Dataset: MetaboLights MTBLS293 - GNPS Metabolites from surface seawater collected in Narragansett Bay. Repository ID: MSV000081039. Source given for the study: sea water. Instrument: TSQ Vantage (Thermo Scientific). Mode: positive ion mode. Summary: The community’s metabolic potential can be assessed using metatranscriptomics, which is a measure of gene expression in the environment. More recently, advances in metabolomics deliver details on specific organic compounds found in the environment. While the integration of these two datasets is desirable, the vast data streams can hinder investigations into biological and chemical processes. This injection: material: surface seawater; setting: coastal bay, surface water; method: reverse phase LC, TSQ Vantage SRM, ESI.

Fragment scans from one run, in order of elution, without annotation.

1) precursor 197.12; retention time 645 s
(106.996) 36, (134.992) 501, (160.987) 151, (178.963) 999.

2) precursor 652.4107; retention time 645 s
(466.058) 49, (513.421) 39, (534.583) 36, (548.436) 57, (550.172) 96, (551.250) 50, (579.191) 124, (593.703) 56, (636.097) 277, (637.143) 999, (645.105) 114, (646.172) 90.

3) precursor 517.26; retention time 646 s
(227.041) 259, (327.160) 152, (330.791) 319, (337.251) 177, (339.259) 253, (355.079) 274, (362.242) 395, (385.016) 152, (386.001) 401, (429.322) 277, (437.286) 299, (439.339) 200, (453.656) 162, (462.853) 240, (471.325) 253, (474.908) 172, (475.971) 133, (478.667) 120, (485.830) 163, (499.053) 999, (500.049) 618, (504.471) 231.

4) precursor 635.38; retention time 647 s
(341.878) 207, (386.839) 164, (392.238) 228, (397.065) 233, (418.880) 199, (419.995) 128, (429.919) 201, (470.068) 211, (479.349) 131, (504.068) 440, (515.288) 90, (572.987) 191, (576.234) 97, (581.434) 235, (586.278) 95, (591.083) 999, (598.915) 198, (606.230) 123, (608.338) 87, (621.010) 421, (625.862) 453, (626.658) 611.

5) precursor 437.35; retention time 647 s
(279.784) 35, (375.228) 31, (391.012) 176, (392.057) 999, (401.373) 82, (414.957) 36, (419.202) 153, (420.122) 65, (420.822) 39, (430.705) 87.

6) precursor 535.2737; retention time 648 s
(258.856) 566, (319.233) 177, (344.348) 190, (355.931) 243, (365.332) 237, (378.015) 385, (388.169) 245, (409.322) 196, (423.666) 869, (433.061) 308, (438.217) 242, (458.173) 286, (462.814) 389, (470.328) 393, (479.199) 290, (480.129) 681, (489.994) 222, (504.251) 205, (506.328) 259, (518.030) 999, (519.124) 691, (526.888) 320.

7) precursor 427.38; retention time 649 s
(129.047) 143, (174.850) 54, (203.183) 150, (259.021) 63, (267.099) 52, (269.057) 999, (281.232) 67, (287.019) 359, (315.100) 58, (324.861) 98, (326.875) 70, (354.138) 92, (367.332) 53, (369.224) 68, (377.296) 39, (380.983) 74, (391.017) 84, (392.250) 43, (405.803) 52, (409.035) 407, (409.977) 97, (418.764) 68.

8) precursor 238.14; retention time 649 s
(113.030) 57, (115.120) 37, (157.935) 127, (167.979) 99, (175.000) 137, (184.049) 42, (191.973) 150, (192.910) 360, (196.915) 655, (203.119) 49, (205.951) 53, (210.198) 66, (217.179) 159, (219.110) 35, (220.073) 188, (221.164) 999.

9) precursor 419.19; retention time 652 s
(215.004) 83, (239.191) 319, (257.004) 185, (258.195) 66, (303.002) 110, (319.296) 153, (337.198) 124, (338.054) 64, (338.873) 65, (339.968) 163, (340.959) 66, (355.050) 87, (357.125) 116, (358.094) 53, (365.084) 69, (374.390) 62, (375.248) 47, (378.269) 45, (379.361) 56, (383.174) 232, (400.109) 220, (401.198) 999.

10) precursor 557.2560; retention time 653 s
(259.080) 85, (285.181) 105, (325.224) 43, (389.166) 89, (395.075) 999, (396.104) 115, (401.089) 51, (429.850) 48, (447.156) 970, (448.223) 96, (475.136) 754, (476.291) 245, (488.319) 36, (492.321) 48, (503.277) 41, (515.596) 59, (521.265) 52, (534.269) 54, (538.943) 123, (539.508) 156, (547.928) 92, (557.256) 72.

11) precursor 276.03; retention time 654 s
(163.128) 91, (172.029) 42, (174.979) 52, (205.091) 108, (206.163) 32, (216.222) 42, (217.103) 64, (223.142) 57, (231.003) 233, (231.843) 70, (233.149) 77, (234.275) 210, (234.893) 999, (239.023) 104, (241.093) 89, (247.840) 48, (251.907) 30, (257.318) 356, (258.172) 181, (258.911) 135.

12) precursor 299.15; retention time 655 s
(171.130) 54, (188.943) 59, (217.217) 58, (227.125) 36, (245.196) 95, (253.163) 112, (257.736) 33, (258.254) 56, (263.057) 521, (276.832) 38, (280.347) 70, (281.145) 999, (281.856) 163, (289.214) 31.

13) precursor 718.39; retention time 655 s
(338.049) 155, (350.228) 348, (418.497) 136, (443.317) 334, (459.500) 60, (489.373) 104, (535.281) 84, (541.530) 185, (544.167) 45, (552.951) 185, (569.302) 118, (573.871) 117, (591.217) 367, (638.940) 470, (652.977) 796, (653.830) 286, (656.474) 342, (675.213) 78, (699.930) 270, (701.085) 159, (704.339) 999, (706.823) 180.

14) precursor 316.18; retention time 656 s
(203.162) 124, (212.907) 56, (240.885) 36, (242.290) 41, (257.210) 41, (263.059) 70, (271.181) 41, (274.330) 96, (275.119) 138, (280.818) 163, (298.153) 408, (298.805) 999.

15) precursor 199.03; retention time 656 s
(68.935) 477, (78.906) 168, (81.030) 388, (82.942) 999, (85.920) 221, (92.930) 457, (94.927) 434, (96.959) 915, (99.898) 288, (106.910) 565, (108.895) 141, (110.944) 394, (114.075) 262, (120.995) 568, (124.991) 308, (128.078) 405, (156.111) 166, (157.929) 672, (163.213) 132, (177.984) 133, (180.196) 170, (181.016) 368.

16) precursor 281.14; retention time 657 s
(179.044) 45, (180.913) 34, (185.058) 50, (199.077) 57, (208.899) 31, (217.065) 103, (227.098) 198, (235.052) 123, (239.094) 35, (245.036) 903, (263.020) 999.

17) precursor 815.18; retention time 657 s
(449.123) 91, (509.384) 284, (530.253) 146, (539.608) 90, (629.470) 271, (636.010) 248, (638.450) 192, (649.268) 253, (660.486) 403, (665.119) 171, (670.301) 93, (671.473) 102, (699.214) 311, (721.340) 370, (741.216) 627, (750.389) 563, (756.066) 928, (757.578) 528, (795.740) 220, (797.449) 89, (805.620) 999, (806.174) 346.

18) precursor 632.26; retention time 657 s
(268.121) 304, (352.885) 376, (389.990) 183, (401.017) 350, (417.081) 356, (429.842) 234, (494.339) 331, (522.860) 437, (531.569) 686, (540.417) 186, (542.261) 253, (555.848) 252, (574.425) 293, (583.974) 999, (585.884) 243, (591.160) 234, (597.333) 464, (601.531) 187, (602.591) 221, (613.197) 321, (613.971) 214, (614.829) 338.

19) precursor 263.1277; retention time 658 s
(185.173) 48, (187.005) 54, (199.098) 47, (209.082) 63, (216.949) 310, (219.024) 158, (220.943) 99, (221.981) 46, (227.054) 273, (235.244) 91, (245.064) 999.

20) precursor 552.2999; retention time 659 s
(314.234) 126, (319.322) 372, (337.171) 257, (337.921) 183, (349.149) 111, (386.920) 137, (388.997) 133, (425.097) 182, (427.166) 165, (428.950) 153, (437.276) 243, (473.291) 140, (489.147) 190, (495.811) 105, (498.994) 960, (500.490) 122, (514.019) 124, (516.162) 192, (517.106) 482, (533.691) 166, (534.529) 999, (535.213) 225.

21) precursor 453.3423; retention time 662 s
(209.139) 104, (210.121) 32, (226.141) 50, (336.190) 75, (435.328) 999, (436.303) 297.

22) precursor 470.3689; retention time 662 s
(227.063) 58, (301.245) 46, (312.259) 37, (314.251) 34, (343.158) 66, (347.107) 98, (358.203) 37, (369.116) 37, (413.170) 33, (413.742) 84, (417.260) 48, (426.090) 118, (427.156) 55, (433.184) 57, (435.080) 175, (437.850) 57, (440.096) 48, (453.180) 432, (454.331) 999, (462.175) 132, (464.932) 128.

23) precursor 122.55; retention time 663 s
(58.968) 90, (78.950) 192, (104.088) 179, (104.961) 67, (105.867) 128, (108.019) 999.

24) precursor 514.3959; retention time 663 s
(225.179) 348, (245.216) 321, (254.951) 225, (288.286) 246, (300.925) 402, (354.789) 250, (375.066) 388, (383.017) 999, (397.173) 644, (401.952) 228, (422.499) 199, (439.032) 165, (462.902) 743, (469.827) 172, (473.044) 704, (478.089) 324, (481.865) 203, (496.171) 342, (496.812) 452, (501.668) 283, (505.062) 593, (506.054) 375.

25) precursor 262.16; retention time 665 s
(115.050) 35, (140.147) 47, (157.923) 32, (159.960) 70, (213.005) 373, (216.164) 82, (217.119) 242, (219.008) 130, (219.982) 999, (220.809) 280, (227.041) 205, (230.063) 217, (239.107) 181, (240.998) 78, (244.066) 143, (245.030) 214, (250.262) 50.

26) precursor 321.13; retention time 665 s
(145.014) 63, (156.114) 513, (178.868) 53, (190.887) 147, (193.044) 232, (211.034) 52, (215.264) 56, (216.245) 131, (229.124) 218, (249.301) 66, (250.852) 71, (261.271) 92, (262.862) 112, (267.119) 86, (275.122) 245, (279.271) 482, (280.078) 111, (283.120) 61, (285.239) 51, (292.699) 56, (303.178) 999, (313.062) 131.

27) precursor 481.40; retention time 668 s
(140.061) 222, (211.179) 81, (261.179) 191, (262.957) 76, (342.321) 753, (345.052) 92, (354.977) 131, (385.400) 90, (394.081) 319, (408.113) 143, (412.281) 202, (420.291) 110, (438.327) 218, (439.806) 96, (441.763) 92, (445.041) 304, (450.801) 127, (454.689) 250, (463.153) 999, (463.745) 137, (464.424) 182, (472.388) 112.

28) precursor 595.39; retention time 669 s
(225.824) 140, (228.175) 151, (338.919) 176, (359.398) 157, (392.324) 189, (396.183) 255, (411.437) 222, (419.367) 238, (421.986) 282, (459.075) 240, (461.849) 247, (487.883) 309, (524.255) 420, (538.257) 300, (542.016) 184, (549.913) 363, (553.899) 412, (564.088) 655, (574.281) 146, (577.211) 999, (578.354) 366, (585.763) 423.

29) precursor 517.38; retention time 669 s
(193.088) 96, (232.055) 34, (266.059) 31, (274.191) 37, (301.037) 137, (354.002) 45, (387.195) 31, (388.045) 54, (421.287) 41, (435.283) 37, (444.245) 153, (451.977) 91, (453.158) 76, (471.867) 35, (481.107) 697, (481.669) 163, (498.979) 999, (500.204) 68, (505.055) 494.

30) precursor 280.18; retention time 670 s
(150.037) 53, (199.006) 35, (202.183) 70, (205.927) 98, (210.060) 32, (256.827) 31, (261.940) 189, (262.986) 999.

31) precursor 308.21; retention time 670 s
(186.974) 50, (245.211) 245, (263.047) 999, (266.242) 39, (266.844) 36, (272.280) 38, (273.128) 54, (290.251) 125, (291.063) 35.

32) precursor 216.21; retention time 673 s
(169.813) 57, (171.080) 57, (194.990) 48, (197.852) 999, (198.976) 399.

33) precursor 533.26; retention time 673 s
(235.051) 75, (310.177) 69, (318.235) 74, (353.256) 41, (359.257) 40, (376.156) 42, (435.662) 50, (437.314) 61, (458.197) 32, (468.370) 31, (488.177) 36, (489.238) 30, (496.909) 177, (497.586) 36, (499.681) 79, (501.030) 151, (514.310) 60, (515.159) 999, (524.854) 188.

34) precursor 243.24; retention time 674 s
(171.223) 35, (197.119) 110, (198.142) 999, (201.932) 70, (225.043) 865.

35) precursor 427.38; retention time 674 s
(129.045) 392, (148.965) 117, (251.115) 69, (261.765) 59, (268.921) 999, (273.996) 118, (287.040) 509, (301.372) 79, (318.008) 54, (322.321) 61, (334.897) 57, (339.827) 79, (365.118) 150, (372.957) 130, (381.282) 272, (382.122) 55, (390.960) 288, (391.461) 64, (392.231) 67, (395.093) 69, (409.069) 654, (410.146) 97.

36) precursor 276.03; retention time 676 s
(124.977) 34, (146.999) 36, (175.079) 111, (176.152) 37, (187.147) 56, (197.136) 50, (203.969) 37, (204.929) 62, (206.172) 39, (213.096) 54, (216.126) 70, (219.121) 53, (228.977) 63, (231.152) 91, (232.993) 80, (234.878) 999, (239.159) 80, (252.914) 41, (255.015) 48, (257.194) 248, (258.255) 128, (273.224) 35.

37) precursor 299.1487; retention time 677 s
(128.992) 69, (134.977) 341, (139.008) 68, (146.912) 85, (151.071) 50, (164.969) 999, (173.067) 68, (195.017) 195, (213.065) 35, (227.012) 97, (231.210) 31, (245.101) 287, (252.996) 46, (263.029) 506, (264.238) 34, (270.880) 47, (281.078) 832, (293.107) 36.

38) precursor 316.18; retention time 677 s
(94.965) 35, (233.173) 34, (253.227) 57, (256.177) 41, (266.102) 33, (272.002) 175, (277.944) 32, (281.061) 95, (298.166) 287, (298.973) 999.

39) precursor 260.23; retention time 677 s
(95.969) 36, (157.065) 40, (186.194) 30, (189.075) 57, (209.236) 51, (214.013) 90, (215.118) 999, (218.764) 304, (222.079) 57, (223.762) 103, (224.967) 159, (233.280) 35, (241.972) 300, (243.077) 226, (250.944) 73.

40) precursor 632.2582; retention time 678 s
(252.146) 187, (387.024) 84, (426.304) 218, (433.324) 177, (454.247) 404, (469.090) 379, (470.081) 135, (482.004) 119, (499.384) 102, (499.968) 507, (530.939) 607, (542.092) 131, (552.286) 93, (571.453) 185, (575.675) 268, (587.210) 340, (596.266) 432, (600.092) 420, (614.181) 252, (619.366) 999, (621.034) 102, (623.901) 299.

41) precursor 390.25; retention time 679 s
(167.062) 179, (184.099) 175, (217.261) 160, (226.088) 163, (226.920) 133, (256.089) 152, (270.151) 152, (272.977) 138, (280.837) 283, (295.036) 329, (298.221) 226, (312.902) 132, (322.982) 134, (330.068) 192, (331.339) 571, (337.227) 742, (352.074) 142, (354.026) 484, (354.995) 407, (360.265) 135, (372.167) 400, (372.798) 999.

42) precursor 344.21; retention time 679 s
(134.999) 77, (157.177) 35, (164.932) 258, (262.878) 144, (266.177) 210, (273.147) 54, (273.876) 51, (281.053) 106, (290.792) 39, (297.878) 46, (298.911) 999, (300.185) 47, (309.168) 148, (325.908) 412, (327.369) 99, (334.401) 158.

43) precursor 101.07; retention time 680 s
(56.992) 119, (58.965) 999, (72.894) 305, (92.031) 214.

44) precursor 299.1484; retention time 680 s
(129.950) 40, (135.080) 285, (136.130) 342, (147.063) 125, (147.869) 89, (164.936) 999, (165.925) 649, (173.878) 49, (176.212) 43, (195.042) 93, (195.971) 233, (213.156) 292, (214.100) 322, (223.213) 44, (228.236) 40, (255.140) 47, (258.922) 209, (265.081) 275, (279.242) 191, (281.171) 71, (282.099) 325, (283.075) 308.

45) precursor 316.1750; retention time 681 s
(155.113) 32, (166.009) 46, (197.027) 34, (206.246) 48, (217.117) 53, (219.222) 46, (225.145) 40, (230.883) 57, (240.759) 35, (250.119) 179, (261.070) 47, (263.087) 41, (264.066) 33, (275.969) 192, (281.102) 181, (299.089) 648, (300.012) 999, (301.172) 86, (307.886) 92.

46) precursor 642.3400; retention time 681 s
(291.275) 126, (336.075) 661, (374.892) 129, (379.179) 118, (407.107) 192, (439.220) 219, (457.994) 274, (487.165) 212, (503.964) 168, (520.392) 188, (522.008) 276, (523.103) 166, (528.242) 173, (546.450) 130, (576.825) 131, (588.838) 252, (616.992) 431, (624.254) 703, (633.032) 485, (633.734) 999, (634.757) 126, (635.314) 207.

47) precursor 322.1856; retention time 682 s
(190.993) 192, (258.947) 364, (276.980) 999, (304.125) 123, (305.209) 69.

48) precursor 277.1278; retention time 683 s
(155.069) 36, (172.968) 115, (190.971) 384, (241.044) 32, (259.000) 999.

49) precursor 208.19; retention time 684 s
(101.950) 37, (121.150) 38, (131.094) 84, (135.997) 31, (144.867) 34, (149.035) 147, (151.014) 49, (163.042) 382, (166.879) 999, (180.114) 77, (185.008) 43, (187.859) 80, (190.008) 332, (190.898) 155.

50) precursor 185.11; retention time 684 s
(122.894) 41, (129.082) 59, (138.989) 69, (140.822) 247, (142.952) 84, (143.813) 999, (153.103) 134, (156.969) 121, (164.120) 205, (167.019) 616, (172.158) 32.

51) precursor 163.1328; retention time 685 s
(88.891) 325, (89.959) 290, (100.936) 35, (101.970) 132, (106.891) 888, (107.949) 999, (146.002) 58.

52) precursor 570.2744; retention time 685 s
(275.239) 84, (277.229) 69, (308.115) 65, (317.044) 58, (370.287) 58, (374.201) 113, (401.860) 58, (407.085) 142, (408.222) 215, (455.328) 60, (470.660) 144, (488.715) 57, (515.790) 68, (517.328) 101, (529.012) 152, (533.793) 571, (535.125) 99, (538.410) 68, (542.232) 157, (551.885) 999, (553.084) 301, (561.093) 737.

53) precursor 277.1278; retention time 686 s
(173.076) 30, (174.172) 41, (191.005) 80, (191.988) 347, (200.940) 64, (219.153) 33, (232.168) 33, (236.153) 60, (237.031) 182, (242.258) 33, (243.110) 42, (248.782) 34, (260.026) 999, (260.886) 40.

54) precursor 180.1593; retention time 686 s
(120.943) 58, (134.928) 41, (148.975) 561, (159.892) 121, (162.939) 999, (164.033) 293, (168.917) 50, (172.046) 41.

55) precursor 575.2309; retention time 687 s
(185.020) 461, (284.899) 220, (299.223) 999, (300.181) 931, (303.143) 98, (375.824) 142, (413.358) 205, (414.143) 140, (433.370) 204, (449.332) 107, (461.117) 626, (465.328) 172, (470.679) 234, (505.345) 117, (530.006) 148, (532.918) 131, (536.175) 199, (540.011) 127, (540.530) 194, (541.274) 150, (558.306) 631, (559.152) 350.

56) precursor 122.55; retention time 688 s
(94.888) 62, (102.020) 999, (105.988) 150, (109.851) 692, (110.914) 882.

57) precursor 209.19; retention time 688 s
(99.961) 33, (127.033) 999, (163.014) 57, (163.877) 38, (167.828) 72, (191.124) 204.

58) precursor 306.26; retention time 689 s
(144.980) 107, (287.859) 49, (289.026) 999.

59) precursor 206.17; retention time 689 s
(115.977) 32, (144.158) 99, (150.944) 175, (159.823) 59, (162.022) 54, (162.955) 69, (164.852) 40, (176.023) 118, (184.967) 999, (188.019) 109, (193.785) 114, (197.228) 44.

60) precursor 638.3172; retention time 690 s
(185.143) 34, (212.957) 90, (229.127) 880, (326.123) 31, (344.124) 999, (410.064) 303, (488.134) 36, (507.310) 66, (581.348) 43, (597.711) 34, (620.328) 250, (621.251) 37.

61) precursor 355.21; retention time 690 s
(117.069) 51, (121.142) 53, (123.011) 51, (161.080) 95, (197.018) 43, (209.113) 114, (227.289) 168, (237.177) 81, (245.065) 173, (256.929) 41, (263.016) 135, (264.801) 46, (267.139) 458, (279.221) 41, (295.162) 107, (301.351) 41, (309.010) 155, (313.799) 107, (319.171) 601, (323.188) 70, (337.062) 999, (345.902) 78.

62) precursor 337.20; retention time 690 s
(132.990) 59, (135.117) 70, (147.051) 168, (149.144) 65, (161.084) 132, (162.942) 103, (164.148) 70, (175.181) 61, (177.069) 76, (185.053) 99, (199.249) 107, (209.129) 75, (217.272) 61, (227.198) 199, (245.058) 272, (260.158) 67, (263.066) 47, (267.056) 92, (293.227) 47, (300.850) 159, (314.722) 82, (319.136) 999.

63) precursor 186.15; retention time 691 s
(74.072) 31, (87.979) 81, (94.919) 287, (96.923) 63, (110.952) 33, (111.992) 49, (116.080) 96, (122.035) 96, (130.121) 633, (139.930) 41, (140.900) 432, (141.836) 51, (143.967) 120, (144.941) 707, (146.000) 107, (158.094) 236, (164.058) 79, (164.976) 658, (168.160) 467, (169.029) 999, (173.936) 665, (177.029) 116.
